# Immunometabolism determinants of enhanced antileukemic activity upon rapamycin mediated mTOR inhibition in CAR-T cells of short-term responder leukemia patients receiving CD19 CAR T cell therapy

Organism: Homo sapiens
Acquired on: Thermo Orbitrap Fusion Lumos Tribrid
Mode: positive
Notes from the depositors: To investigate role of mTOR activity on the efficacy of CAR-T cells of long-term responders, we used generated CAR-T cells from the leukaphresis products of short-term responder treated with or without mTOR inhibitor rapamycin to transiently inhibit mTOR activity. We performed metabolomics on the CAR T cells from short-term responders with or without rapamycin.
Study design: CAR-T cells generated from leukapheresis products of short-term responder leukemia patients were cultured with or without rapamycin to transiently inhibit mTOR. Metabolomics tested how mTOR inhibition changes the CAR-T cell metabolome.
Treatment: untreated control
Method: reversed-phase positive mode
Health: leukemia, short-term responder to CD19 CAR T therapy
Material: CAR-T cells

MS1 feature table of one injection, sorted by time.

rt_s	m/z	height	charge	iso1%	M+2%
1003	337.162	2.0e6	-	-	-
1003	999.288	1.8e6	1	97	-
1003	461.236	1.8e6	-	-	-
1003	357.152	1.6e6	-	-	-
1003	295.116	1.5e6	-	-	-
1003	437.215	1.4e6	-	-	-
1003	453.210	1.4e6	-	-	-
1003	271.115	1.3e6	-	-	-
1003	423.199	1.3e6	-	-	-
1003	285.131	1.3e6	-	-	-
1003	497.236	1.3e6	-	-	-
1003	369.226	1.2e6	-	-	-
1003	445.241	1.2e6	-	-	-
1003	439.194	1.2e6	-	-	-
1003	457.204	1.2e6	-	-	-
1003	485.236	1.1e6	-	-	-
1003	395.168	1.1e6	-	-	-
1003	223.133	1.1e6	-	-	-
1003	535.272	1.0e6	-	-	-
1003	681.484	9.7e5	-	-	-
1003	321.168	8.8e5	-	-	-
1003	409.258	8.1e5	-	-	-
1003	228.232	8.1e5	-	-	-
1003	287.148	8.1e5	-	-	-
1003	513.231	7.4e5	-	-	-
1003	428.233	6.9e5	-	-	-
1003	376.197	6.8e5	-	-	-
1003	225.149	6.6e5	-	-	-
1003	415.173	4.7e5	-	-	-
1003	493.242	4.5e5	-	-	-
1004	327.179	2.0e6	-	-	-
1004	513.267	1.6e6	-	-	-
1004	357.189	1.5e6	-	-	-
1004	385.221	1.4e6	-	-	-
1004	417.210	1.3e6	-	-	-
1004	429.210	1.3e6	-	-	-
1004	255.122	1.3e6	-	-	-
1004	511.251	1.3e6	-	-	-
1004	293.136	1.2e6	-	-	-
1004	575.304	1.2e6	-	-	-
1004	397.221	1.2e6	-	-	-
1004	371.205	1.1e6	-	-	-
1004	379.173	1.1e6	-	-	-
1004	293.174	1.1e6	-	-	-
1004	613.319	9.5e5	-	-	-
1004	335.220	9.3e5	-	-	-
1004	527.283	9.3e5	-	-	-
1004	591.299	8.9e5	-	-	-
1004	585.288	8.5e5	-	-	-
1004	249.148	8.1e5	-	-	-
1004	393.189	8.1e5	-	-	-
1004	510.291	7.7e5	-	-	-
1004	315.180	7.5e5	-	-	-
1004	379.210	7.4e5	-	-	-
1004	527.246	7.3e5	-	-	-
1004	359.206	7.1e5	-	-	-
1004	451.415	6.8e5	-	-	-
1004	383.242	6.7e5	-	-	-
1004	403.173	6.3e5	-	-	-
1004	411.199	2.0e6	-	-	-
1004	345.152	2.0e6	-	-	-
1004	401.178	1.6e6	-	-	-
1004	998.288	1.6e6	-	-	-
1004	724.528	1.5e6	-	-	-
1004	367.210	1.5e6	-	-	-
1004	497.272	1.5e6	-	-	-
1004	194.118	1.5e6	-	-	-
1004	365.194	1.4e6	-	-	-
1004	371.167	1.3e6	-	-	-
1004	423.236	1.2e6	-	-	-
1004	475.251	1.1e6	-	-	-
1004	349.199	8.8e5	-	-	-
1004	807.570	8.4e5	-	-	-
1004	250.144	7.5e5	-	-	-
1004	541.262	7.2e5	-	-	-
1004	511.288	6.8e5	-	-	-
1004	442.213	6.6e5	-	-	-
1004	483.294	6.5e5	-	-	-
1004	463.415	6.2e5	-	-	-
1004	433.205	6.1e5	-	-	-
1004	111.044	5.5e5	-	-	-
1004	451.194	5.3e5	-	-	-
1005	355.173	2.2e6	-	-	-
1005	309.168	1.5e6	-	-	-
1005	453.247	1.2e6	-	-	-
1005	539.283	1.0e6	-	-	-
1005	615.335	9.8e5	-	-	-
1005	365.157	9.6e5	-	-	-
1005	355.211	9.1e5	-	-	-
1005	219.138	8.5e5	-	-	-
1005	237.110	8.1e5	-	-	-
1005	939.595	8.0e5	-	-	-
1005	571.272	7.3e5	-	-	-
1005	925.269	7.2e5	-	-	-
1005	421.220	7.2e5	-	-	-
1005	248.059	7.1e5	-	-	-
1005	545.257	6.1e5	-	-	-
1005	565.566	6.1e5	-	-	-
1005	355.136	6.0e5	-	-	-
1005	276.181	5.8e5	-	-	-
1005	290.196	5.7e5	-	-	-
1005	384.208	5.4e5	-	-	-
1005	223.064	5.1e5	-	-	-
1006	353.157	2.2e6	-	-	-
1006	517.262	2.0e6	-	-	-
1006	297.131	1.9e6	-	-	-
1006	473.236	1.9e6	-	-	-
1006	339.141	1.9e6	-	-	-
1006	395.204	1.7e6	-	-	-
1006	781.554	1.4e6	-	-	-
1006	473.318	1.3e6	-	-	-
1006	425.252	1.3e6	-	-	-
1006	177.127	1.2e6	-	-	-
1006	307.152	1.2e6	-	-	-
1006	792.553	1.1e6	-	-	-
1006	499.288	1.1e6	-	-	-
1006	533.257	1.1e6	-	-	-
1006	571.309	1.1e6	-	-	-
1006	399.237	9.9e5	-	-	-
1006	459.257	9.7e5	-	-	-
1006	213.112	9.5e5	-	-	-
1006	419.168	8.5e5	-	-	-
1006	487.251	8.1e5	-	-	-
1006	433.404	7.7e5	-	-	-
1006	431.189	7.5e5	-	-	-
1006	400.202	7.5e5	-	-	-
1006	437.253	7.5e5	-	-	-
1006	466.265	7.1e5	-	-	-
1006	607.390	6.7e5	-	-	-
1006	154.086	6.5e5	-	-	-
1006	207.138	6.4e5	-	-	-
1006	425.178	5.6e5	-	-	-
1006	501.231	4.9e5	-	-	-
1006	485.272	1.5e6	-	-	-
1006	158.964	8.2e5	-	-	-
1006	492.280	7.9e5	-	-	-
1006	356.070	7.9e5	-	-	-
1006	122.102	7.1e5	-	-	-
1006	381.152	7.1e5	-	-	-
1006	459.200	7.0e5	-	-	-
1006	257.138	6.6e5	-	-	-
1006	589.320	5.3e5	-	-	-
1006	137.060	5.0e5	-	-	-
1006	446.238	4.8e5	-	-	-
1006	169.122	4.5e5	-	-	-
1007	468.441	1.5e6	-	-	-
1007	531.278	1.2e6	-	-	-
1007	283.115	1.2e6	-	-	-
1007	515.283	1.2e6	-	-	-
1007	345.189	1.2e6	-	-	-
1007	427.194	1.1e6	-	-	-
1007	495.257	1.1e6	-	-	-
1007	587.304	7.9e5	-	-	-
1007	343.211	7.8e5	-	-	-
1007	725.528	7.7e5	-	-	-
1007	302.160	7.3e5	-	-	-
1007	473.397	7.3e5	-	-	-
1007	745.558	6.7e5	-	-	-
1007	695.443	6.7e5	-	-	-
1007	415.232	6.6e5	-	-	-
1007	149.133	6.5e5	-	-	-
1007	319.195	5.9e5	-	-	-
1007	487.214	5.6e5	-	-	-
1007	503.283	5.4e5	-	-	-
1007	409.220	2.0e6	1	29	-
1007	471.220	1.7e6	-	-	-
1007	281.136	1.7e6	-	-	-
1007	469.241	1.4e6	-	-	-
1007	685.435	1.4e6	-	-	-
1007	481.241	1.3e6	-	-	-
1007	477.230	1.3e6	-	-	-
1007	529.262	1.3e6	-	-	-
1007	573.288	1.2e6	-	-	-
1007	559.309	1.2e6	-	-	-
1007	767.541	1.2e6	-	-	-
1007	465.246	1.2e6	-	-	-
1007	489.231	1.2e6	-	-	-
1007	279.120	1.1e6	-	-	-
1007	481.278	1.0e6	-	-	-
1007	774.542	9.8e5	-	-	-
1007	523.288	9.0e5	-	-	-
1007	265.105	8.2e5	-	-	-
1007	750.542	7.9e5	-	-	-
1007	810.598	7.8e5	-	-	-
1007	631.330	7.0e5	-	-	-
1007	301.164	7.0e5	-	-	-
1007	299.062	6.9e5	-	-	-
1007	253.105	6.8e5	-	-	-
1007	314.166	6.7e5	-	-	-
1007	479.262	6.5e5	-	-	-
1007	321.131	6.5e5	-	-	-
1007	518.265	6.4e5	-	-	-
1007	484.259	6.2e5	-	-	-
1007	534.328	6.2e5	-	-	-
1007	491.246	5.8e5	-	-	-
1007	446.275	5.3e5	-	-	-
1008	309.131	1.8e6	-	-	-
1008	267.121	1.8e6	-	-	-
1008	557.293	1.6e6	-	-	-
1008	541.299	1.1e6	-	-	-
1008	781.187	1.1e6	1	71	-
1008	351.216	1.0e6	-	-	-
1008	555.277	9.9e5	-	-	-
1008	725.559	9.4e5	-	-	-
1008	329.195	9.3e5	-	-	-
1008	335.183	9.1e5	-	-	-
1008	569.293	8.9e5	-	-	-
1008	471.257	8.7e5	-	-	-
1008	553.299	8.5e5	-	-	-
1008	443.262	8.3e5	-	-	-
1008	517.423	7.9e5	-	-	-
1008	230.140	7.4e5	-	-	-
1008	446.120	6.8e5	-	-	-
1008	753.563	6.7e5	-	-	-
1008	359.147	6.2e5	-	-	-
1008	543.314	6.0e5	-	-	-
1008	209.154	5.1e5	-	-	-
1008	499.251	2.2e6	-	-	-
1008	269.137	2.2e6	-	-	-
1008	806.566	1.7e6	-	-	-
1008	253.143	1.7e6	-	-	-
1008	503.108	9.4e5	-	-	-
1008	327.121	8.6e5	-	-	-
1008	599.341	7.8e5	-	-	-
1008	417.371	6.9e5	-	-	-
1008	398.187	6.9e5	-	-	-
1008	455.263	6.7e5	-	-	-
1008	475.194	6.2e5	-	-	-
1008	798.161	5.8e5	-	-	-
1008	440.234	5.4e5	-	-	-
1008	315.180	5.3e5	-	-	-
1008	477.210	5.1e5	-	-	-
1009	369.152	9.6e5	-	-	-
1009	761.584	8.5e5	-	-	-
1009	385.162	7.8e5	-	-	-
1009	543.278	7.6e5	-	-	-
1009	441.190	5.3e5	-	-	-
1009	415.173	4.9e5	-	-	-
1010	785.586	1.7e6	-	-	-
1010	744.554	1.2e6	-	-	-
1010	752.559	1.1e6	-	-	-
1010	299.148	1.0e6	-	-	-
1010	357.131	1.0e6	-	-	-
1010	741.195	7.9e5	-	-	-
1010	813.684	7.5e5	-	-	-
1010	797.161	6.3e5	-	-	-
1010	456.229	6.2e5	-	-	-
1010	680.451	5.6e5	-	-	-
1010	732.553	5.6e5	-	-	-
1010	239.149	5.3e5	-	-	-
1010	531.407	4.8e5	-	-	-
1010	395.388	1.8e6	-	-	-
1010	783.186	6.6e5	-	-	-
1010	166.097	6.6e5	-	-	-
1010	428.233	5.1e5	-	-	-
1011	153.074	1.2e6	-	-	-
1011	401.157	1.1e6	-	-	-
1011	147.984	6.6e5	-	-	-
1011	349.162	6.4e5	-	-	-
1011	434.275	6.2e5	-	-	-
1011	339.121	6.1e5	-	-	-
1011	768.552	5.8e5	-	-	-
1011	343.115	5.6e5	-	-	-
1011	422.275	5.3e5	-	-	-
1011	235.169	4.8e5	-	-	-
1011	154.086	5.8e5	-	-	-
1011	733.557	4.8e5	-	-	-
1011	416.197	4.1e5	-	-	-
1012	786.597	1.0e6	-	-	-
1012	166.086	7.4e5	-	-	-
1012	276.181	5.9e5	-	-	-
1012	462.270	3.4e5	-	-	-
1013	679.448	1.2e6	-	-	-
1013	306.895	1.0e6	-	-	-
1013	238.907	9.6e5	-	-	-
1013	756.553	7.6e5	-	-	-
1013	243.123	5.0e5	-	-	-
1013	161.133	4.7e5	-	-	-
1013	464.249	4.4e5	-	-	-
1013	125.071	3.9e5	-	-	-
1013	221.117	3.9e5	-	-	-
1014	112.519	8.6e5	-	-	-
1014	766.574	5.3e5	-	-	-
1014	180.102	1.5e6	-	-	-
1014	809.588	1.4e6	-	-	-
1014	131.533	7.9e5	-	-	-
1014	101.010	5.2e5	-	-	-
1014	284.911	4.4e5	-	-	-
1014	223.169	3.5e5	-	-	-
1015	143.981	1.1e6	-	-	-
1015	359.877	9.4e5	-	-	-
1015	145.954	8.3e5	-	-	-
1015	174.957	5.6e5	-	-	-
1015	336.908	4.0e5	-	-	-
1015	191.107	3.9e5	-	-	-
1015	283.191	3.6e5	-	-	-
1015	152.107	3.5e5	-	-	-
1015	348.238	3.4e5	-	-	-
1015	293.885	1.7e6	-	-	-
1015	369.351	9.4e5	-	-	-
1015	140.991	9.4e5	-	-	-
1015	116.972	6.3e5	-	-	-
1015	259.935	5.2e5	-	-	-
1015	110.009	5.1e5	-	-	-
1015	181.086	4.5e5	-	-	-
1015	132.531	4.2e5	-	-	-
1015	451.269	3.0e5	-	-	-
1016	100.014	2.2e6	-	-	-
1016	291.890	2.1e6	-	-	-
1016	102.034	1.9e6	-	-	-
1016	142.991	1.5e6	-	-	-
1016	112.519	1.3e6	-	-	-
1016	257.939	1.0e6	-	-	-
1016	161.970	6.1e5	-	-	-
1016	400.764	5.8e5	-	-	-
1016	295.882	5.6e5	-	-	-
1016	289.890	5.3e5	-	-	-
1016	452.249	4.4e5	-	-	-
1016	311.896	4.3e5	-	-	-
1016	523.288	4.0e5	-	-	-
1016	102.509	3.8e5	-	-	-
1016	143.959	2.1e6	-	-	-
1016	207.018	2.0e6	-	-	-
1016	115.964	2.0e6	-	-	-
1016	332.916	1.7e6	-	-	-
1016	334.912	1.2e6	-	-	-
1016	188.979	1.1e6	-	-	-
1016	158.986	8.5e5	-	-	-
1016	185.983	7.5e5	-	-	-
1016	125.972	7.4e5	-	-	-
1016	114.016	6.6e5	-	-	-
1016	768.552	5.0e5	-	-	-
1016	884.494	4.9e5	-	-	-
1016	140.986	4.4e5	-	-	-
1016	219.138	4.3e5	-	-	-
1016	128.019	4.2e5	-	-	-
1016	404.228	3.8e5	-	-	-
1017	123.040	2.1e6	-	-	-
1017	101.509	1.9e6	-	-	-
1017	156.991	1.5e6	-	-	-
1017	100.011	1.5e6	-	-	-
1017	108.517	9.4e5	-	-	-
1017	101.012	7.1e5	-	-	-
1017	153.033	6.1e5	-	-	-
1017	361.873	5.7e5	-	-	-
1017	142.984	5.1e5	-	-	-
1017	423.252	3.4e5	-	-	-
1017	437.254	3.3e5	-	-	-
1017	289.165	3.1e5	-	-	-
1018	111.519	1.1e6	-	-	-
1018	117.959	7.5e5	-	-	-
1018	368.865	5.3e5	-	-	-
1018	239.967	5.1e5	-	-	-
1018	104.107	4.7e5	-	-	-
1018	291.928	4.7e5	-	-	-
1018	393.227	4.3e5	-	-	-
1018	379.211	4.1e5	-	-	-
1018	311.222	3.4e5	-	-	-
1018	165.991	1.3e6	-	-	-
1018	275.912	9.4e5	-	-	-
1018	167.986	5.6e5	-	-	-
1019	143.997	8.2e5	-	-	-
1019	102.535	6.7e5	-	-	-
1019	314.944	4.8e5	-	-	-
1019	338.217	3.1e5	-	-	-
1019	233.154	2.9e5	-	-	-
1019	209.013	9.0e5	-	-	-
1019	455.429	4.1e5	-	-	-
1019	421.847	3.8e5	-	-	-
1019	785.653	3.1e5	-	-	-
1020	255.944	1.0e6	-	-	-
1020	410.762	9.4e5	-	-	-
1020	120.025	4.5e5	-	-	-
1020	385.162	4.1e5	-	-	-
1020	811.602	3.6e5	-	-	-
1020	510.291	3.3e5	-	-	-
1020	571.309	2.9e5	-	-	-
1020	139.018	1.5e6	-	-	-
1020	111.039	8.8e5	-	-	-
1020	398.762	8.1e5	2	41	-
1020	140.962	6.7e5	-	-	-
1020	154.005	6.2e5	-	-	-
1020	354.932	5.2e5	-	-	-
1020	814.687	4.5e5	-	-	-
1020	152.107	3.4e5	-	-	-
1020	451.230	3.3e5	-	-	-
1020	525.304	3.3e5	-	-	-
1020	382.192	3.2e5	-	-	-
1021	454.426	9.1e5	-	-	-
1021	343.286	6.2e5	2	60	-
1021	312.326	3.4e5	-	-	-
1022	109.522	5.3e5	-	-	-
1022	478.329	4.1e5	-	-	-
1022	393.189	3.7e5	-	-	-
1022	729.591	7.2e5	-	-	-
1023	271.917	3.9e5	-	-	-
1023	533.257	3.1e5	-	-	-
1023	221.154	3.1e5	-	-	-
1023	112.967	7.6e5	-	-	-
1023	733.557	3.3e5	-	-	-
